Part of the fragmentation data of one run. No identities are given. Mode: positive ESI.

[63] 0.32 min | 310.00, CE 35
    m=177.08;h=6
    m=202.10;h=11
    m=204.02;h=17
    m=209.08;h=6
    m=244.06;h=30
    m=245.03;h=8
    m=246.04;h=58
    m=247.13;h=9
    m=267.88;h=60
    m=281.99;h=100

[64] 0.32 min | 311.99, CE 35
    m=177.01;h=6
    m=204.00;h=18
    m=205.97;h=11
    m=211.10;h=7
    m=246.06;h=63
    m=247.03;h=14
    m=248.04;h=34
    m=269.97;h=57
    m=283.23;h=14
    m=284.06;h=100

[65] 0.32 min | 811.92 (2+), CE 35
    m=666.26;h=13
    m=680.23;h=48
    m=680.98;h=24
    m=722.80;h=10
    m=736.79;h=100
    m=737.56;h=49
    m=788.57;h=29
    m=793.62;h=10
    m=1165.61;h=16
    m=1166.59;h=9

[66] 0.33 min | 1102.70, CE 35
    m=485.26;h=24
    m=486.24;h=16
    m=607.22;h=12
    m=647.29;h=25
    m=648.29;h=18
    m=665.25;h=100
    m=666.34;h=41
    m=1044.54;h=15
    m=1083.63;h=19
    m=1084.55;h=27

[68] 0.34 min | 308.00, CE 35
    m=175.06;h=8
    m=180.06;h=3
    m=202.00;h=31
    m=208.22;h=7
    m=209.11;h=9
    m=238.06;h=3
    m=244.08;h=90
    m=245.05;h=12
    m=265.94;h=55
    m=280.00;h=100

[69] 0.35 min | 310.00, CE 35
    m=177.08;h=6
    m=202.02;h=8
    m=204.00;h=16
    m=209.11;h=6
    m=244.07;h=26
    m=245.09;h=5
    m=246.05;h=55
    m=247.20;h=8
    m=268.01;h=46
    m=282.08;h=100

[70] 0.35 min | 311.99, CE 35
    m=203.96;h=22
    m=206.10;h=10
    m=210.07;h=5
    m=211.08;h=6
    m=245.96;h=57
    m=247.07;h=18
    m=248.07;h=29
    m=269.91;h=59
    m=283.11;h=15
    m=283.99;h=100

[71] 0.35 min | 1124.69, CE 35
    m=994.62;h=5
    m=995.65;h=7
    m=1038.61;h=4
    m=1065.61;h=59
    m=1066.63;h=100
    m=1096.69;h=4
    m=1105.62;h=16
    m=1106.63;h=26

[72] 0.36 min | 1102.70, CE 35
    m=485.30;h=18
    m=486.31;h=15
    m=647.23;h=26
    m=648.23;h=19
    m=665.27;h=100
    m=666.35;h=49
    m=1043.48;h=12
    m=1044.54;h=11
    m=1083.66;h=19
    m=1084.65;h=24

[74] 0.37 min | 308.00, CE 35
    m=175.02;h=9
    m=202.04;h=29
    m=208.10;h=8
    m=209.18;h=8
    m=238.02;h=3
    m=244.08;h=88
    m=245.06;h=12
    m=266.00;h=54
    m=280.00;h=100

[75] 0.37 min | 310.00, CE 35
    m=177.08;h=5
    m=202.00;h=9
    m=204.01;h=17
    m=209.09;h=6
    m=244.09;h=30
    m=245.16;h=8
    m=246.18;h=62
    m=247.17;h=9
    m=268.01;h=55
    m=281.95;h=100

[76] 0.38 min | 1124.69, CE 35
    m=994.54;h=8
    m=995.60;h=6
    m=1038.64;h=4
    m=1065.71;h=93
    m=1066.62;h=100
    m=1095.58;h=3
    m=1096.77;h=4
    m=1105.70;h=20
    m=1106.67;h=25

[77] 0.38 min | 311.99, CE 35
    m=177.04;h=6
    m=203.96;h=21
    m=206.10;h=10
    m=211.10;h=8
    m=246.09;h=63
    m=247.08;h=16
    m=248.05;h=34
    m=269.89;h=64
    m=283.25;h=18
    m=284.04;h=100

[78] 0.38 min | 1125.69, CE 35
    m=995.68;h=7
    m=996.66;h=7
    m=1038.63;h=3
    m=1039.66;h=5
    m=1065.94;h=11
    m=1066.71;h=89
    m=1067.65;h=100
    m=1096.62;h=3
    m=1106.65;h=23
    m=1107.69;h=26

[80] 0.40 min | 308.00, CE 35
    m=175.03;h=8
    m=180.08;h=3
    m=202.08;h=26
    m=208.17;h=7
    m=209.20;h=8
    m=244.03;h=84
    m=245.11;h=14
    m=265.98;h=54
    m=280.02;h=100

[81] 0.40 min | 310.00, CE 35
    m=177.10;h=6
    m=201.97;h=8
    m=203.94;h=20
    m=209.09;h=6
    m=244.06;h=30
    m=245.03;h=7
    m=246.04;h=52
    m=247.17;h=7
    m=267.97;h=53
    m=281.98;h=100

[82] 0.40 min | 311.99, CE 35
    m=203.98;h=20
    m=205.99;h=11
    m=245.19;h=6
    m=246.07;h=63
    m=247.07;h=18
    m=248.05;h=30
    m=269.05;h=7
    m=269.94;h=54
    m=283.15;h=21
    m=284.02;h=100

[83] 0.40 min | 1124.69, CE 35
    m=994.65;h=6
    m=995.65;h=8
    m=1038.64;h=4
    m=1065.64;h=75
    m=1066.61;h=100
    m=1096.63;h=3
    m=1105.70;h=18
    m=1106.63;h=23

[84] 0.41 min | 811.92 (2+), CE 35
    m=666.22;h=17
    m=680.22;h=56
    m=681.01;h=43
    m=722.84;h=13
    m=736.73;h=100
    m=737.38;h=68
    m=738.08;h=13
    m=788.54;h=31
    m=793.76;h=18
    m=1165.59;h=24

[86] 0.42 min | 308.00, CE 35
    m=175.06;h=8
    m=180.12;h=3
    m=202.01;h=30
    m=208.05;h=6
    m=209.07;h=9
    m=238.08;h=3
    m=244.06;h=84
    m=245.12;h=12
    m=265.96;h=49
    m=279.97;h=100

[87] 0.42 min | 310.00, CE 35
    m=202.02;h=10
    m=204.08;h=19
    m=209.01;h=6
    m=244.07;h=28
    m=245.15;h=10
    m=246.11;h=63
    m=247.11;h=10
    m=267.95;h=56
    m=281.32;h=9
    m=282.08;h=100

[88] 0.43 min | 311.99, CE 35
    m=204.00;h=21
    m=206.07;h=11
    m=210.11;h=6
    m=246.02;h=63
    m=247.10;h=13
    m=248.03;h=33
    m=269.23;h=8
    m=269.94;h=53
    m=283.24;h=18
    m=284.03;h=100

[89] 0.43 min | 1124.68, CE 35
    m=994.63;h=7
    m=995.73;h=5
    m=1037.66;h=3
    m=1038.77;h=4
    m=1065.68;h=100
    m=1066.64;h=79
    m=1095.61;h=4
    m=1096.74;h=3
    m=1105.65;h=25
    m=1106.63;h=21

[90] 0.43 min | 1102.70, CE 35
    m=485.31;h=20
    m=486.28;h=15
    m=647.30;h=33
    m=648.30;h=19
    m=665.27;h=100
    m=666.35;h=61
    m=1043.41;h=12
    m=1044.42;h=15
    m=1083.74;h=22
    m=1084.58;h=28

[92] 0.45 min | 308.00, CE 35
    m=174.98;h=8
    m=202.04;h=28
    m=208.08;h=8
    m=209.17;h=10
    m=244.07;h=87
    m=245.06;h=13
    m=265.95;h=56
    m=280.01;h=100

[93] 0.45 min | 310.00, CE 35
    m=202.02;h=12
    m=204.08;h=20
    m=208.15;h=7
    m=209.21;h=6
    m=244.04;h=23
    m=245.02;h=5
    m=246.02;h=58
    m=247.13;h=8
    m=267.99;h=52
    m=281.99;h=100

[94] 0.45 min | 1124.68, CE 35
    m=994.61;h=4
    m=995.60;h=6
    m=1065.65;h=55
    m=1066.63;h=100
    m=1096.64;h=4
    m=1105.84;h=16
    m=1106.65;h=19

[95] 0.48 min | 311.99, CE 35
    m=177.08;h=6
    m=203.97;h=21
    m=206.12;h=9
    m=211.12;h=6
    m=246.13;h=62
    m=247.14;h=15
    m=248.09;h=30
    m=269.89;h=59
    m=283.15;h=14
    m=284.03;h=100

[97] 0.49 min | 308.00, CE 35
    m=175.10;h=9
    m=180.14;h=4
    m=202.02;h=29
    m=208.09;h=7
    m=209.06;h=10
    m=244.05;h=94
    m=245.09;h=14
    m=266.03;h=57
    m=279.98;h=100

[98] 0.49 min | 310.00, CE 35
    m=177.07;h=6
    m=202.01;h=9
    m=204.05;h=19
    m=209.13;h=6
    m=244.08;h=29
    m=245.19;h=5
    m=246.07;h=60
    m=247.04;h=9
    m=268.03;h=51
    m=282.03;h=100

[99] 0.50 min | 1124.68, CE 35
    m=994.59;h=7
    m=995.66;h=7
    m=1037.69;h=3
    m=1038.69;h=5
    m=1065.69;h=99
    m=1066.66;h=100
    m=1095.62;h=3
    m=1096.57;h=3
    m=1105.70;h=24
    m=1106.67;h=26

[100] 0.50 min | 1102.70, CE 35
    m=485.32;h=24
    m=486.37;h=13
    m=647.29;h=29
    m=648.27;h=17
    m=665.26;h=100
    m=666.34;h=50
    m=1043.49;h=15
    m=1044.50;h=16
    m=1083.58;h=20
    m=1084.70;h=27

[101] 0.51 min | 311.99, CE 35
    m=176.95;h=6
    m=204.01;h=20
    m=206.09;h=7
    m=211.15;h=6
    m=246.05;h=50
    m=247.14;h=13
    m=248.05;h=30
    m=269.93;h=63
    m=282.96;h=8
    m=284.08;h=100

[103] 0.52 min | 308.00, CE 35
    m=175.00;h=9
    m=180.16;h=4
    m=202.04;h=28
    m=208.12;h=7
    m=209.12;h=12
    m=244.05;h=88
    m=245.14;h=12
    m=266.02;h=56
    m=280.00;h=100

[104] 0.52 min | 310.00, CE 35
    m=177.13;h=5
    m=202.03;h=9
    m=204.04;h=19
    m=209.08;h=6
    m=244.04;h=30
    m=245.10;h=8
    m=246.06;h=53
    m=247.19;h=9
    m=267.94;h=54
    m=281.97;h=100

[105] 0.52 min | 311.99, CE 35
    m=203.99;h=20
    m=206.07;h=10
    m=210.26;h=6
    m=211.13;h=6
    m=246.03;h=61
    m=247.09;h=14
    m=248.08;h=31
    m=269.94;h=57
    m=283.31;h=14
    m=284.02;h=100

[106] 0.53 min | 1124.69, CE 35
    m=994.58;h=8
    m=995.63;h=7
    m=1037.62;h=3
    m=1038.66;h=4
    m=1065.66;h=97
    m=1066.64;h=100
    m=1095.61;h=3
    m=1096.65;h=3
    m=1105.68;h=23
    m=1106.64;h=24

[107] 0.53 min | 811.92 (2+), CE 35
    m=666.25;h=11
    m=680.30;h=50
    m=681.02;h=22
    m=723.16;h=16
    m=736.80;h=100
    m=737.53;h=47
    m=788.54;h=24
    m=794.06;h=10
    m=1164.65;h=10
    m=1165.56;h=16

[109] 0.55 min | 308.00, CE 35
    m=174.98;h=8
    m=180.12;h=4
    m=202.05;h=29
    m=208.09;h=7
    m=209.22;h=9
    m=244.06;h=89
    m=245.12;h=12
    m=265.92;h=55
    m=279.97;h=100

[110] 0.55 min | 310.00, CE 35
    m=177.06;h=5
    m=202.07;h=9
    m=203.96;h=17
    m=208.10;h=5
    m=244.05;h=26
    m=245.08;h=6
    m=246.09;h=52
    m=247.13;h=8
    m=267.98;h=50
    m=281.96;h=100

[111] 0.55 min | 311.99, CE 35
    m=176.97;h=6
    m=204.02;h=17
    m=205.98;h=8
    m=211.09;h=6
    m=246.08;h=53
    m=247.09;h=15
    m=248.17;h=32
    m=269.88;h=56
    m=283.13;h=14
    m=283.96;h=100

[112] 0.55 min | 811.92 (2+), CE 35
    m=666.26;h=15
    m=680.25;h=57
    m=681.01;h=22
    m=722.80;h=12
    m=736.77;h=100
    m=737.55;h=55
    m=788.63;h=28
    m=802.21;h=9
    m=1066.51;h=9
    m=1165.58;h=20

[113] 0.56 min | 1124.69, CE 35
    m=994.60;h=6
    m=995.65;h=8
    m=1037.70;h=3
    m=1038.71;h=4
    m=1065.69;h=94
    m=1066.64;h=100
    m=1095.54;h=3
    m=1096.59;h=4
    m=1105.68;h=21
    m=1106.68;h=27

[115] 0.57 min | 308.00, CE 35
    m=175.08;h=8
    m=201.97;h=27
    m=208.07;h=7
    m=209.16;h=8
    m=244.04;h=89
    m=245.14;h=11
    m=265.92;h=54
    m=280.01;h=100

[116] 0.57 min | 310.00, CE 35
    m=177.04;h=6
    m=202.07;h=9
    m=203.92;h=14
    m=209.06;h=7
    m=243.98;h=25
    m=245.19;h=8
    m=246.07;h=48
    m=247.08;h=5
    m=267.87;h=43
    m=281.96;h=100

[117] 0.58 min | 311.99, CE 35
    m=177.10;h=7
    m=203.90;h=19
    m=206.10;h=11
    m=211.17;h=7
    m=246.07;h=62
    m=247.10;h=10
    m=248.13;h=36
    m=269.98;h=58
    m=283.34;h=9
    m=284.00;h=100

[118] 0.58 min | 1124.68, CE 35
    m=994.55;h=8
    m=995.58;h=6
    m=1038.64;h=4
    m=1065.63;h=88
    m=1066.61;h=100
    m=1095.64;h=4
    m=1096.72;h=4
    m=1105.64;h=21
    m=1106.62;h=27

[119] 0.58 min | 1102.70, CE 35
    m=485.34;h=26
    m=486.31;h=24
    m=647.30;h=31
    m=648.28;h=35
    m=665.33;h=100
    m=666.38;h=73
    m=892.35;h=13
    m=1044.39;h=22
    m=1083.59;h=19
    m=1084.59;h=42

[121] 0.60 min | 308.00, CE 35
    m=175.01;h=8
    m=180.13;h=4
    m=202.03;h=28
    m=208.10;h=8
    m=209.21;h=9
    m=244.08;h=87
    m=245.12;h=11
    m=265.98;h=55
    m=280.02;h=100

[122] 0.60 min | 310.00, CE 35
    m=177.04;h=6
    m=202.04;h=8
    m=204.03;h=16
    m=208.15;h=5
    m=244.04;h=29
    m=245.22;h=10
    m=246.06;h=52
    m=247.09;h=8
    m=267.99;h=52
    m=281.93;h=100

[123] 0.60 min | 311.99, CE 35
    m=177.11;h=6
    m=203.93;h=19
    m=206.07;h=8
    m=210.06;h=5
    m=211.14;h=7
    m=246.02;h=61
    m=247.10;h=13
    m=248.06;h=29
    m=269.94;h=50
    m=284.00;h=100

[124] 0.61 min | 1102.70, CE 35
    m=485.42;h=29
    m=486.28;h=18
    m=607.35;h=13
    m=647.24;h=37
    m=648.22;h=26
    m=665.28;h=100
    m=666.25;h=87
    m=1044.53;h=26
    m=1083.74;h=19
    m=1084.72;h=35

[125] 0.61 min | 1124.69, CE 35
    m=994.69;h=4
    m=995.61;h=7
    m=1038.65;h=4
    m=1065.69;h=62
    m=1066.63;h=100
    m=1096.73;h=4
    m=1105.80;h=17
    m=1106.69;h=24

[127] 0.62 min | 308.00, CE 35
    m=174.95;h=8
    m=180.04;h=4
    m=202.06;h=29
    m=208.11;h=9
    m=209.18;h=9
    m=244.06;h=89
    m=245.03;h=12
    m=265.92;h=51
    m=280.03;h=100

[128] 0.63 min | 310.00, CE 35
    m=177.08;h=5
    m=202.08;h=8
    m=203.93;h=19
    m=209.21;h=7
    m=244.04;h=27
    m=245.20;h=8
    m=246.07;h=54
    m=247.11;h=9
    m=267.90;h=54
    m=282.00;h=100

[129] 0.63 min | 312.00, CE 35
    m=204.03;h=17
    m=206.15;h=9
    m=211.17;h=6
    m=245.99;h=69
    m=247.06;h=10
    m=248.06;h=33
    m=249.10;h=5
    m=269.96;h=58
    m=283.28;h=13
    m=284.01;h=100

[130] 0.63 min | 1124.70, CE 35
    m=994.61;h=7
    m=995.60;h=8
    m=1038.67;h=4
    m=1065.69;h=98
    m=1066.63;h=100
    m=1095.64;h=3
    m=1096.64;h=4
    m=1105.66;h=21
    m=1106.66;h=25

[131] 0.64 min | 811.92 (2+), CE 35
    m=666.62;h=13
    m=680.25;h=48
    m=681.03;h=27
    m=722.85;h=11
    m=736.79;h=100
    m=737.50;h=45
    m=788.82;h=25
    m=794.08;h=11
    m=1165.54;h=19
    m=1166.55;h=8

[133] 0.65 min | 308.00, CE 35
    m=175.02;h=9
    m=180.11;h=3
    m=202.01;h=29
    m=208.11;h=6
    m=209.09;h=9
    m=244.05;h=93
    m=245.05;h=13
    m=265.90;h=60
    m=280.02;h=100

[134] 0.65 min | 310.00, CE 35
    m=177.06;h=6
    m=201.98;h=10
    m=203.96;h=18
    m=209.14;h=6
    m=244.03;h=26
    m=245.22;h=11
    m=246.04;h=54
    m=247.15;h=7
    m=267.87;h=51
    m=282.00;h=100

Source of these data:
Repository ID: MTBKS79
